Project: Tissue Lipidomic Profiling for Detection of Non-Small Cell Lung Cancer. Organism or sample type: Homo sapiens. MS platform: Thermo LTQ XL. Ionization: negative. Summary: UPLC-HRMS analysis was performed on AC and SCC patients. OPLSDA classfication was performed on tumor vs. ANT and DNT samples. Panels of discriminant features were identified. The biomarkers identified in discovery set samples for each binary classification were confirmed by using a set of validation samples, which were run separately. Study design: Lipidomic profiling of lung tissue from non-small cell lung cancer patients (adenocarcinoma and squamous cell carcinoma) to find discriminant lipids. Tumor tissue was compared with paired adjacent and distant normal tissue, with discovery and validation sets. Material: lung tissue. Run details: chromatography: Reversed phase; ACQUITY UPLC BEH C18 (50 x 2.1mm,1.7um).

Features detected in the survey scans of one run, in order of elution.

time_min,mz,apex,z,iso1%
4.69,187.0141,4.7e4,-,-
4.71,638.4774,3.0e5,1,50
4.71,810.5074,2.8e5,1,57
4.71,915.6004,2.0e5,1,55
4.71,191.1071,1.2e5,-,-
4.71,813.4906,6.1e4,-,-
4.71,101.0230,6.0e4,-,-
4.71,745.4334,5.7e4,-,-
4.71,925.5683,5.2e4,-,-
4.73,969.6116,1.1e5,1,53
4.73,1191.7731,8.8e4,1,83
4.73,1085.6041,7.8e4,-,-
4.73,208.0257,6.6e4,-,-
4.73,176.9612,5.5e4,-,-
4.75,961.6060,1.0e5,1,79
4.75,792.5404,6.4e4,-,-
4.77,255.8437,4.1e5,-,-
4.77,257.8420,2.3e5,-,-
4.77,136.8619,1.7e5,-,-
4.77,904.6019,8.5e4,-,-
4.77,877.5713,6.6e4,-,-
4.79,834.5683,6.8e4,-,-
4.79,151.0389,4.8e4,-,-
4.79,699.4798,4.7e4,-,-
4.81,129.0545,7.7e4,-,-
4.81,281.8420,6.5e4,-,-
4.81,117.0544,5.3e4,-,-
4.83,279.8438,1.6e5,-,-
4.83,771.4051,6.4e4,-,-
4.83,210.0665,4.8e4,-,-
4.85,839.5060,2.6e5,1,57
4.85,826.5528,2.3e5,-,-
4.85,165.0399,1.3e5,-,-
4.85,884.5819,1.1e5,-,-
4.85,885.5853,1.1e5,-,-
4.85,149.0084,6.7e4,-,-
4.85,241.0563,6.5e4,-,-
4.85,127.9697,4.6e4,-,-
4.86,807.5003,4.0e5,-,-
4.86,239.0594,4.0e5,-,-
4.86,818.5550,1.3e5,-,-
4.86,117.0191,6.9e4,-,-
4.89,877.2164,4.5e5,1,78
4.89,223.0280,2.7e5,-,-
4.89,313.0785,1.8e5,-,-
4.89,900.5759,1.2e5,1,49
4.89,192.0306,5.8e4,-,-
4.89,781.5740,5.1e4,-,-
4.89,628.4952,4.7e4,-,-
4.90,777.5387,9.1e4,-,-
4.90,240.0587,5.0e4,-,-
4.92,233.1543,7.7e4,-,-
4.92,113.0231,7.0e4,-,-
4.94,381.0847,4.7e5,1,16
4.94,865.5340,9.3e4,-,-
4.96,290.0690,2.8e5,-,-
4.96,872.4490,1.7e5,-,-
4.96,177.8591,1.7e5,-,-
4.98,190.0139,2.8e5,-,-
4.98,279.0528,2.6e5,-,-
4.98,160.0142,1.9e5,-,-
5.00,945.3978,3.6e5,-,-
5.00,170.0350,3.0e5,-,-
5.02,136.0140,3.4e5,-,-
5.04,206.9720,4.7e5,-,-
5.07,340.1297,4.6e5,-,-
5.07,146.0446,4.1e5,-,-
5.07,358.9517,3.5e5,-,-
5.09,115.9193,4.9e5,-,-
5.09,313.0597,4.7e5,-,-
5.09,116.9987,4.5e5,-,-
5.09,756.4840,4.0e5,-,-
5.09,545.3467,2.6e5,-,-
5.11,307.0671,5.0e5,-,-
5.11,195.0502,5.0e5,-,-
5.11,315.0556,4.9e5,-,-
5.11,772.1046,4.4e5,-,-
5.11,705.4713,4.2e5,-,-
5.11,214.3814,3.8e5,-,-
5.13,144.0191,4.6e5,-,-
5.13,178.9768,4.4e5,-,-
5.13,309.1743,4.2e5,-,-
5.13,116.9271,4.2e5,-,-
5.13,140.0242,3.1e5,-,-
5.15,818.5064,5.0e5,-,-
5.15,168.8353,4.5e5,-,-
5.15,122.0346,2.8e5,-,-
5.17,118.0033,4.7e5,-,-
5.17,261.0594,3.5e5,-,-
5.19,134.8641,4.2e5,-,-
5.19,948.3954,2.7e5,-,-
5.19,120.0190,1.8e5,-,-
5.20,311.1686,4.6e5,-,-
5.20,981.5537,4.4e5,-,-
5.20,275.9943,4.1e5,-,-
5.20,212.8489,3.2e5,-,-
5.20,173.0459,2.2e5,-,-
5.20,171.0302,1.7e5,-,-
5.22,323.0792,4.0e5,-,-
5.22,180.8586,3.7e5,-,-
5.22,159.0301,2.7e5,-,-
5.22,585.3291,2.6e5,-,-
5.22,248.9602,2.0e5,-,-
5.22,133.0395,1.8e5,-,-
5.24,108.0189,3.6e5,-,-
5.24,248.0822,2.8e5,-,-
5.24,849.5568,2.7e5,-,-
5.24,177.8590,2.7e5,-,-
5.24,186.0301,2.6e5,-,-
5.24,360.7149,1.9e5,-,-
5.24,166.0169,1.8e5,-,-
5.28,163.0251,4.8e5,-,-
5.28,165.0186,2.2e5,-,-
5.28,175.0124,1.8e5,-,-
5.28,174.8600,1.8e5,-,-
5.29,139.0057,5.2e5,-,-
5.29,716.5244,3.0e5,-,-
5.29,197.0460,1.7e5,-,-
5.29,182.8606,1.7e5,-,-
5.29,100.1756,1.4e5,-,-
5.29,159.0189,1.2e5,-,-
5.29,179.8731,1.1e5,-,-
5.29,206.8501,1.1e5,-,-
5.29,222.0415,9.9e4,-,-
5.31,893.5031,4.2e5,1,48
5.31,107.0237,2.9e5,-,-
5.31,895.3688,2.4e5,-,-
5.31,295.0840,2.2e5,-,-
5.31,868.5341,1.6e5,-,-
5.31,135.9698,1.4e5,-,-
5.31,248.0575,1.1e5,-,-
5.31,192.3772,1.0e5,-,-
5.31,340.2035,9.9e4,-,-
5.33,785.5342,4.8e5,1,60
5.33,946.3923,3.3e5,-,-
5.33,945.3865,2.9e5,-,-
5.33,897.3685,2.9e5,-,-
5.33,136.0140,2.8e5,-,-
5.33,867.5202,2.4e5,-,-
5.33,944.3850,2.2e5,-,-
5.33,941.3838,1.9e5,-,-
5.33,869.4282,1.8e5,1,68
5.33,473.2829,1.7e5,-,-
5.33,812.5462,1.6e5,1,58
5.33,191.0097,1.6e5,-,-
5.33,121.0030,1.5e5,-,-
5.33,950.3961,1.4e5,-,-
5.33,200.0459,1.1e5,-,-
5.33,154.0399,9.9e4,-,-
5.33,137.0344,8.3e4,-,-
5.35,947.3856,4.0e5,-,-
5.35,960.5731,2.3e5,-,-
5.35,131.0352,2.1e5,-,-
5.35,322.0832,1.6e5,-,-
5.35,894.3687,1.5e5,-,-
5.35,210.8480,1.4e5,-,-
5.35,157.0396,9.5e4,-,-
5.35,136.0028,8.3e4,-,-
5.35,367.2644,7.1e4,-,-
5.35,214.8508,6.6e4,-,-
5.35,178.0248,6.2e4,-,-
5.37,136.8619,3.3e5,-,-
5.37,228.7982,2.4e5,-,-
5.37,163.9072,2.2e5,-,-
5.37,229.9367,1.5e5,-,-
5.37,147.0299,1.5e5,-,-
5.37,186.9331,1.2e5,-,-
5.37,223.0620,1.2e5,-,-
5.37,174.0300,1.1e5,-,-
5.37,161.0094,1.0e5,-,-
5.37,150.0297,7.5e4,-,-
5.37,233.9297,7.5e4,-,-
5.39,985.5839,1.3e5,-,-
5.39,224.0229,1.0e5,-,-
5.39,910.4315,9.5e4,-,-
5.39,194.9961,8.2e4,-,-
5.39,195.0667,7.7e4,-,-
5.39,249.0420,6.3e4,-,-
5.41,970.3984,1.4e5,-,-
5.41,943.3889,1.2e5,-,-
5.41,144.0443,1.1e5,-,-
5.41,179.0553,8.9e4,-,-
5.41,125.0231,7.3e4,-,-
5.41,893.5421,6.2e4,-,-
5.41,163.9979,4.8e4,-,-
5.43,1137.6352,5.0e5,1,63
5.43,351.0741,2.1e5,-,-
5.43,895.5436,1.1e5,-,-
5.43,164.9932,1.0e5,-,-
5.43,189.0409,8.1e4,-,-
5.43,189.0073,8.0e4,-,-
5.43,192.0305,7.2e4,-,-
5.43,714.5008,7.0e4,-,-
5.43,208.8481,6.7e4,-,-
5.43,787.4750,4.7e4,-,-
5.45,969.5354,2.9e5,1,49
5.45,973.4019,2.1e5,1,46
5.45,807.4797,2.1e5,-,-
5.45,157.0509,1.7e5,-,-
5.45,971.3998,1.5e5,1,90
5.45,221.0464,1.4e5,-,-
5.45,145.0396,9.6e4,-,-
5.45,967.4011,9.4e4,-,-
5.45,289.0374,8.9e4,-,-
5.45,969.4009,8.8e4,-,-
5.45,149.0345,8.7e4,-,-
5.45,130.0497,7.6e4,-,-
5.45,173.0347,6.9e4,-,-
5.45,135.0551,6.3e4,-,-
5.48,895.4428,1.2e5,1,47
5.48,171.0664,1.0e5,-,-
5.48,788.5222,8.3e4,-,-
5.48,191.1069,7.7e4,-,-
5.48,1151.7064,6.3e4,-,-
5.48,185.0348,5.4e4,-,-
5.48,224.0460,5.0e4,-,-
5.48,234.0415,4.7e4,-,-
5.50,111.0186,1.2e5,-,-
5.50,838.5625,8.5e4,-,-
5.50,233.0466,5.4e4,-,-
5.52,145.0032,8.5e4,-,-
5.52,182.0462,7.9e4,-,-
5.52,163.0027,7.6e4,-,-
5.52,187.0616,7.0e4,-,-
5.52,742.5407,4.7e4,-,-
5.54,242.1758,1.2e5,-,-
5.54,159.0553,7.2e4,-,-
5.54,248.9730,6.9e4,-,-
5.54,198.0666,5.1e4,-,-
5.54,126.0184,4.7e4,-,-
5.56,919.5186,3.0e5,1,55
5.56,920.3855,1.6e5,-,-
5.56,803.5561,1.3e5,-,-
5.56,741.5227,4.9e4,-,-
5.56,152.0342,4.8e4,-,-
5.58,921.3840,1.8e5,1,67
5.58,139.0057,1.7e5,-,-
5.58,812.5192,6.6e4,-,-
5.58,190.0249,6.3e4,-,-
5.58,170.0461,6.2e4,-,-
5.58,201.0299,6.0e4,-,-
5.60,293.1758,2.8e5,-,-
5.60,118.0397,1.1e5,-,-
5.60,217.8353,9.5e4,-,-
5.60,919.3880,8.7e4,-,-
5.60,532.9256,8.2e4,-,-
5.60,251.0573,6.2e4,-,-
5.60,186.0664,6.0e4,-,-
5.60,118.0285,5.9e4,-,-
5.60,205.0247,5.6e4,-,-
5.60,185.0814,5.6e4,-,-
5.60,169.0227,5.5e4,-,-
5.62,788.5474,5.3e5,1,49
5.62,109.0393,1.7e5,-,-
5.62,845.4281,1.6e5,1,57
5.62,834.5670,1.2e5,1,63
5.62,745.5751,1.1e5,-,-
5.62,120.0554,9.0e4,-,-
5.62,236.1050,6.4e4,-,-
5.62,186.3772,5.7e4,-,-
5.62,918.3874,4.8e4,-,-
5.64,853.5773,4.5e5,1,27
5.64,745.4338,1.2e5,-,-
5.64,935.5694,1.2e5,1,57
5.64,229.0249,1.0e5,-,-
5.64,813.4896,8.3e4,1,57
5.66,165.9050,1.3e5,-,-
5.66,145.0507,1.2e5,-,-
5.66,260.9833,6.8e4,-,-
5.66,854.5326,6.4e4,-,-
5.66,961.5836,6.3e4,-,-
5.66,160.9983,6.1e4,-,-
5.66,870.5417,5.3e4,-,-
5.69,121.0394,2.6e5,-,-
5.69,918.5480,1.4e5,1,40
5.69,187.0967,1.2e5,-,-
5.69,174.0664,5.7e4,-,-
5.71,815.4878,2.5e5,1,63
5.71,255.8437,2.0e5,-,-
5.71,945.5338,1.7e5,1,61
5.71,847.4414,6.7e4,-,-
5.71,147.0552,5.8e4,-,-
5.73,1113.6350,4.2e5,1,54
5.73,808.5513,2.7e5,1,55
5.73,814.5627,2.2e5,-,-
5.73,215.8372,1.9e5,-,-
5.73,106.0397,1.2e5,-,-
5.73,132.0554,1.1e5,-,-
5.73,839.5089,7.5e4,-,-
5.73,198.0302,7.5e4,-,-
5.73,771.5931,7.4e4,-,-
5.73,937.5791,6.8e4,-,-
5.73,951.4085,6.8e4,-,-
5.73,125.0231,5.5e4,-,-
5.73,216.0408,5.0e4,-,-
5.73,112.0108,4.7e4,-,-
5.75,1089.6311,2.4e5,1,56
5.75,929.5921,1.9e5,1,42
5.75,144.0555,1.6e5,-,-
5.75,156.0556,1.1e5,-,-
5.75,183.0666,8.1e4,-,-
5.75,142.0498,6.5e4,-,-
5.75,879.5863,5.6e4,-,-
5.75,158.0713,5.4e4,-,-
5.77,1175.7778,2.8e5,1,66
5.77,130.0398,2.1e5,-,-
5.77,142.0398,1.9e5,-,-
5.77,871.4451,9.9e4,1,71
5.77,921.5304,7.6e4,-,-
5.77,166.0401,6.7e4,-,-
5.77,193.0346,6.4e4,-,-
5.77,189.0297,6.3e4,-,-
5.77,207.0407,5.2e4,-,-
5.79,125.8988,5.7e4,-,-
5.79,175.0250,5.2e4,-,-
5.79,172.0144,4.9e4,-,-
5.79,224.0571,4.7e4,-,-
5.81,836.5822,3.7e5,1,59
5.81,902.5948,1.6e5,1,60
5.81,636.3862,9.8e4,-,-
5.81,783.4811,7.5e4,-,-
5.81,178.0136,5.1e4,-,-
5.82,1068.6699,2.7e5,1,47
5.82,173.0811,7.3e4,-,-
5.82,208.0256,6.5e4,-,-
5.82,180.0557,4.9e4,-,-
5.86,544.4500,3.4e5,-,-
5.86,197.0659,8.4e4,-,-
5.86,116.0339,7.8e4,-,-
5.91,774.4637,3.5e5,-,-
5.91,193.3850,3.5e5,-,-
5.91,691.5117,1.8e5,-,-
5.91,766.5034,1.5e5,-,-
5.91,193.6359,1.4e5,-,-
5.91,849.5675,1.4e5,-,-
5.91,281.2485,1.1e5,-,-
5.91,748.4532,1.0e5,-,-
5.91,508.4725,9.8e4,-,-
5.93,810.5666,3.4e5,-,-
5.93,794.5562,2.2e5,-,-
5.93,807.5172,1.6e5,-,-
5.93,740.5005,1.6e5,-,-
5.93,123.0075,1.1e5,-,-
5.93,196.0620,8.5e4,-,-
5.93,149.0232,8.0e4,-,-
5.95,791.5936,3.2e5,1,80
5.95,773.6305,2.9e5,-,-
5.95,764.5566,2.3e5,1,50
5.95,818.5157,2.2e5,-,-
5.95,186.8929,2.0e5,-,-
5.95,751.5714,1.3e5,-,-
5.97,737.5378,4.2e5,1,38
5.97,690.5070,3.2e5,-,-
5.97,187.1437,7.2e4,-,-
5.99,816.5567,2.9e5,-,-
5.99,773.4211,1.9e5,-,-
5.99,774.4757,1.6e5,-,-
5.99,774.1165,1.5e5,-,-
5.99,196.9835,1.1e5,-,-
5.99,186.8809,1.1e5,-,-
5.99,742.5423,1.1e5,-,-
6.01,897.5494,1.3e5,-,-
6.03,712.4921,4.1e5,1,51
6.03,534.4888,1.7e5,-,-
6.03,158.9743,1.7e5,-,-
6.03,724.5118,9.7e4,-,-
6.03,115.9193,8.6e4,-,-
6.05,811.5714,1.4e5,-,-
6.05,860.6137,1.3e5,-,-
6.05,662.4026,1.2e5,-,-
6.07,766.5420,2.5e5,1,67
6.07,572.4630,2.5e5,-,-
6.07,619.5062,1.3e5,-,-
6.07,136.8618,9.3e4,-,-
6.07,123.0186,8.8e4,-,-
6.07,179.0553,7.3e4,-,-
6.10,765.5232,1.5e5,-,-
6.10,147.0292,1.1e5,-,-
6.10,117.0191,9.3e4,-,-
6.10,197.0659,8.6e4,-,-
6.10,339.2002,8.1e4,-,-
6.10,194.0352,6.7e4,-,-
6.13,894.5482,2.9e5,1,48
6.13,816.5308,1.6e5,1,63
6.13,768.5193,1.3e5,-,-
6.13,134.0459,1.1e5,-,-
6.13,944.5897,1.0e5,-,-
6.13,760.5573,8.5e4,-,-
6.15,173.0459,1.5e5,-,-
6.15,144.0443,1.0e5,-,-
6.15,137.0344,9.2e4,-,-
6.15,170.0461,7.8e4,-,-
6.15,648.9150,5.6e4,-,-
6.17,928.5921,1.2e5,-,-
6.17,792.5532,1.2e5,-,-
6.19,847.5351,1.9e5,1,75
6.19,776.4710,1.7e5,-,-
6.19,698.4995,1.1e5,-,-
6.19,188.0457,9.8e4,-,-
6.19,776.4840,8.8e4,-,-
